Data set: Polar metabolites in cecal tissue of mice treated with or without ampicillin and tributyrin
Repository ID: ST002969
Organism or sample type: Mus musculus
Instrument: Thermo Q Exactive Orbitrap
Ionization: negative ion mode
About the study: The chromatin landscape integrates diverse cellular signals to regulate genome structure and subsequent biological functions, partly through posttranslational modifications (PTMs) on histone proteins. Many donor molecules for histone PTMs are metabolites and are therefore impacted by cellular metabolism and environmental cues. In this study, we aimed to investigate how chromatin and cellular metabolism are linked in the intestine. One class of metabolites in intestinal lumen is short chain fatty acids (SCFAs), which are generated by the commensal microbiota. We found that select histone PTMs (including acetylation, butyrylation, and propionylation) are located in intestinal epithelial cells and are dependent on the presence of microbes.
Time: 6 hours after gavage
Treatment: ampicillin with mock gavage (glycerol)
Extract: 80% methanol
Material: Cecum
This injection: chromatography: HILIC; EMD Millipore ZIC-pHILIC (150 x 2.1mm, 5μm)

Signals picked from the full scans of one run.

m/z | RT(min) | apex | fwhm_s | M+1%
110.036 | 3.78 | 8.0e5 | 15 | -
132.057 | 3.78 | 7.3e5 | 11 | -
145.052 | 3.78 | 7.2e5 | 15 | -
91.030 | 3.78 | 5.5e5 | 15 | -
121.052 | 3.78 | 4.8e5 | 15 | -
133.052 | 3.78 | 4.3e5 | 15 | -
120.057 | 3.78 | 4.2e5 | 15 | -
98.949 | 3.90 | 8.3e5 | 13 | -
112.986 | 3.99 | 1.9e6 | 15 | 3
112.052 | 3.99 | 4.5e5 | 9 | -
172.991 | 4.02 | 4.1e5 | 13 | 8
91.030 | 4.18 | 4.3e5 | 11 | -
333.007 | 4.21 | 3.2e6 | 20 | 17
858.522 | 4.21 | 1.1e6 | 44 | -
106.041 | 4.27 | 1.6e7 | 9 | 5
107.036 | 4.27 | 2.3e6 | 9 | -
109.041 | 4.27 | 1.2e6 | 20 | 6
110.036 | 4.27 | 1.0e6 | 17 | 4
145.052 | 4.27 | 8.7e5 | 9 | 5
132.057 | 4.27 | 8.6e5 | 9 | 8
92.026 | 4.27 | 7.6e5 | 9 | -
91.030 | 4.27 | 6.5e5 | 15 | -
133.052 | 4.27 | 5.5e5 | 7 | -
120.057 | 4.27 | 5.4e5 | 9 | -
121.052 | 4.27 | 5.1e5 | 9 | -
118.041 | 4.27 | 4.4e5 | 7 | -
131.036 | 4.27 | 4.2e5 | 7 | -
130.041 | 4.27 | 4.0e5 | 7 | -
82.030 | 4.27 | 3.9e5 | 65 | -
857.519 | 4.27 | 2.3e6 | 44 | -
855.503 | 4.27 | 4.2e5 | 44 | 58
859.534 | 4.30 | 1.5e6 | 46 | 49
188.039 | 4.33 | 2.0e6 | 15 | 8
114.936 | 4.33 | 1.0e6 | 15 | 3
861.550 | 4.34 | 2.0e6 | 46 | 52
82.041 | 4.42 | 8.8e5 | 55 | -
68.014 | 4.42 | 4.4e5 | 50 | -
65.998 | 4.42 | 3.9e5 | 39 | -
83.025 | 4.45 | 3.3e6 | 96 | -
116.907 | 4.45 | 1.3e6 | 13 | -
118.904 | 4.45 | 1.3e6 | 13 | -
120.901 | 4.45 | 4.2e5 | 13 | -
834.527 | 4.46 | 3.4e6 | 49 | 71
833.519 | 4.46 | 3.0e6 | 40 | -
836.541 | 4.49 | 1.4e6 | 49 | 38
838.561 | 4.49 | 7.4e5 | 51 | -
810.530 | 4.52 | 2.0e6 | 49 | -
180.034 | 4.58 | 6.5e5 | 13 | 7
811.533 | 4.58 | 1.0e6 | 49 | -
839.564 | 4.58 | 3.7e5 | 51 | 36
110.036 | 4.64 | 9.0e5 | 24 | -
65.014 | 4.64 | 7.8e5 | 7 | -
91.030 | 4.64 | 5.0e5 | 11 | -
66.010 | 4.64 | 3.8e5 | 7 | -
207.012 | 4.70 | 6.4e6 | 13 | 10
135.971 | 4.73 | 4.3e5 | 11 | -
199.007 | 4.76 | 1.3e6 | 9 | 8
129.056 | 4.76 | 9.2e5 | 13 | 7
584.357 | 4.76 | 4.0e6 | 13 | 33
579.390 | 4.76 | 2.0e6 | 14 | 35
115.076 | 4.79 | 5.0e6 | 11 | 7
137.024 | 4.79 | 1.4e6 | 7 | -
174.023 | 4.79 | 1.2e6 | 7 | -
568.362 | 4.79 | 6.5e6 | 13 | 31
498.290 | 4.79 | 4.5e6 | 9 | 29
512.269 | 4.79 | 2.6e6 | 9 | 26
554.316 | 4.79 | 2.5e6 | 9 | 32
566.347 | 4.79 | 1.7e6 | 11 | 33
580.326 | 4.79 | 1.1e6 | 9 | 30
582.342 | 4.79 | 9.5e5 | 11 | 34
588.331 | 4.79 | 3.8e5 | 9 | 35
183.066 | 4.82 | 3.6e6 | 7 | 11
237.124 | 4.82 | 1.8e6 | 9 | 15
242.176 | 4.82 | 1.5e6 | 7 | 15
171.012 | 4.82 | 7.6e5 | 7 | -
121.041 | 4.82 | 5.9e5 | 7 | -
216.070 | 4.82 | 5.4e5 | 7 | 19
181.992 | 4.82 | 4.8e5 | 7 | -
201.077 | 4.82 | 4.5e5 | 7 | -
540.331 | 4.82 | 2.0e7 | 9 | 27
556.326 | 4.82 | 8.7e6 | 11 | 28
524.278 | 4.82 | 5.0e6 | 9 | 30
564.331 | 4.82 | 2.2e6 | 9 | 33
462.299 | 4.82 | 1.4e6 | 9 | 29
528.310 | 4.82 | 1.2e6 | 9 | 26
526.296 | 4.82 | 1.0e6 | 9 | 26
494.326 | 4.82 | 4.5e5 | 11 | 32
570.311 | 4.82 | 4.0e5 | 11 | 34
554.346 | 4.82 | 3.9e5 | 9 | 24
538.315 | 4.82 | 3.8e5 | 7 | 22
248.080 | 4.85 | 4.9e6 | 7 | 28
129.019 | 4.85 | 2.0e6 | 7 | 6
219.015 | 4.85 | 1.6e6 | 7 | -
348.102 | 4.85 | 1.3e6 | 7 | 15
207.060 | 4.85 | 1.3e6 | 9 | 12
131.071 | 4.85 | 6.5e5 | 7 | -
255.088 | 4.85 | 6.2e5 | 9 | 28
187.061 | 4.85 | 6.0e5 | 9 | -
111.009 | 4.85 | 5.7e5 | 5 | -
149.061 | 4.85 | 5.6e5 | 7 | -
99.009 | 4.85 | 4.5e5 | 7 | -
304.112 | 4.85 | 4.3e5 | 9 | 17
391.285 | 4.85 | 4.0e5 | 7 | 19
514.284 | 4.85 | 6.8e7 | 7 | 29
500.279 | 4.85 | 1.4e7 | 9 | 27
478.294 | 4.85 | 1.0e7 | 9 | 27
480.310 | 4.85 | 6.1e6 | 11 | 26
452.278 | 4.85 | 5.1e6 | 9 | 23
476.278 | 4.85 | 4.7e6 | 7 | 26
464.315 | 4.85 | 2.6e6 | 11 | 27
498.263 | 4.85 | 2.6e6 | 9 | 30
497.167 | 4.85 | 1.3e6 | 11 | 29
450.263 | 4.85 | 9.2e5 | 7 | 30
438.300 | 4.85 | 6.0e5 | 7 | 33
502.294 | 4.85 | 4.7e5 | 9 | 42
449.327 | 4.85 | 4.6e5 | 9 | 28
101.061 | 4.88 | 1.6e6 | 11 | 5
788.545 | 4.88 | 4.8e6 | 38 | 46
786.530 | 4.88 | 2.9e6 | 36 | 46
812.543 | 4.88 | 7.9e5 | 47 | 48
619.289 | 4.88 | 5.6e5 | 11 | 31
760.514 | 4.88 | 5.3e5 | 33 | 49
466.331 | 4.88 | 5.2e5 | 11 | 32
125.036 | 4.94 | 1.4e6 | 13 | 5
151.051 | 4.94 | 1.0e6 | 9 | 7
112.052 | 4.97 | 4.4e5 | 181 | 5
60.009 | 5.00 | 1.6e6 | 68 | -
82.041 | 5.12 | 5.4e5 | 30 | -
458.003 | 5.38 | 6.9e5 | 24 | -
460.000 | 5.41 | 6.1e5 | 24 | -
395.007 | 5.43 | 9.0e5 | 22 | 12
445.007 | 5.44 | 6.1e5 | 20 | -
441.013 | 5.47 | 1.8e6 | 20 | 15
599.321 | 5.47 | 6.7e5 | 30 | 32
540.969 | 5.50 | 5.5e5 | 20 | 17
745.018 | 5.50 | 4.9e5 | 11 | 31
538.972 | 5.50 | 4.3e5 | 20 | 16
349.002 | 5.52 | 1.6e6 | 13 | 17
348.102 | 5.52 | 1.1e6 | 22 | 15
91.030 | 5.52 | 4.0e5 | 28 | -
597.305 | 5.53 | 4.8e5 | 26 | 35
595.289 | 5.59 | 8.5e5 | 22 | 30
524.299 | 5.62 | 4.6e5 | 30 | 28
521.006 | 5.65 | 1.5e6 | 20 | 17
571.289 | 5.65 | 5.9e5 | 20 | 29
524.999 | 5.65 | 5.5e5 | 18 | 19
514.284 | 5.81 | 2.3e7 | 24 | 30
333.007 | 5.83 | 7.3e5 | 15 | 15
82.041 | 5.86 | 5.3e5 | 58 | -
124.991 | 5.89 | 3.1e6 | 22 | 2
230.997 | 5.92 | 3.9e5 | 13 | 9
112.017 | 5.95 | 4.2e5 | 9 | -
111.020 | 5.98 | 4.8e7 | 15 | 5
61.988 | 5.98 | 1.5e6 | 126 | -
116.929 | 5.98 | 3.7e5 | 49 | -
87.045 | 6.05 | 3.1e6 | 15 | 4
795.455 | 6.34 | 4.8e5 | 31 | 47
121.030 | 6.36 | 2.1e6 | 21 | 7
57.975 | 6.40 | 9.7e5 | 27 | -
166.054 | 6.40 | 3.7e5 | 64 | -
465.322 | 6.47 | 4.4e5 | 33 | 32
530.280 | 6.50 | 1.0e6 | 37 | 31
133.992 | 6.88 | 1.9e6 | 23 | 3
106.041 | 6.91 | 9.6e6 | 8 | 5
107.036 | 6.91 | 1.9e6 | 8 | 5
132.057 | 6.91 | 8.5e5 | 8 | 9
145.052 | 6.91 | 6.8e5 | 8 | 10
92.026 | 6.91 | 5.8e5 | 8 | -
82.041 | 6.91 | 5.4e5 | 35 | -
91.030 | 6.91 | 4.9e5 | 8 | -
121.052 | 6.91 | 4.1e5 | 8 | -
85.030 | 6.98 | 7.1e5 | 171 | -
65.014 | 7.11 | 4.8e5 | 12 | -
68.014 | 7.11 | 4.2e5 | 8 | -
65.998 | 7.11 | 4.0e5 | 12 | -
541.173 | 7.24 | 1.7e6 | 13 | 23
466.103 | 7.24 | 4.2e5 | 21 | 17
540.176 | 7.24 | 4.2e5 | 13 | -
134.047 | 7.27 | 9.0e6 | 17 | 6
312.095 | 7.27 | 5.2e6 | 17 | 12
266.089 | 7.27 | 9.1e5 | 19 | 12
533.187 | 7.27 | 8.1e5 | 13 | 23
137.036 | 7.43 | 1.6e6 | 23 | 6
112.052 | 7.43 | 1.2e6 | 23 | 4
269.045 | 7.62 | 9.2e5 | 17 | 15
220.101 | 7.68 | 1.7e6 | 17 | 10
110.976 | 7.84 | 6.2e5 | 19 | -
103.040 | 7.88 | 5.4e5 | 27 | 6
73.029 | 7.91 | 1.1e6 | 29 | 4
111.020 | 8.07 | 5.9e6 | 19 | 4
243.062 | 8.07 | 5.0e6 | 15 | 10
289.068 | 8.07 | 9.9e5 | 15 | 12
82.954 | 8.07 | 7.4e5 | 25 | -
62.997 | 8.07 | 5.5e5 | 421 | -
495.118 | 8.07 | 8.9e5 | 15 | 21
487.132 | 8.07 | 5.1e5 | 13 | 21
443.075 | 8.11 | 4.7e5 | 21 | 17
87.009 | 8.26 | 6.5e5 | 29 | -
676.338 | 8.27 | 4.6e5 | 25 | 37
135.031 | 8.39 | 9.0e6 | 17 | 6
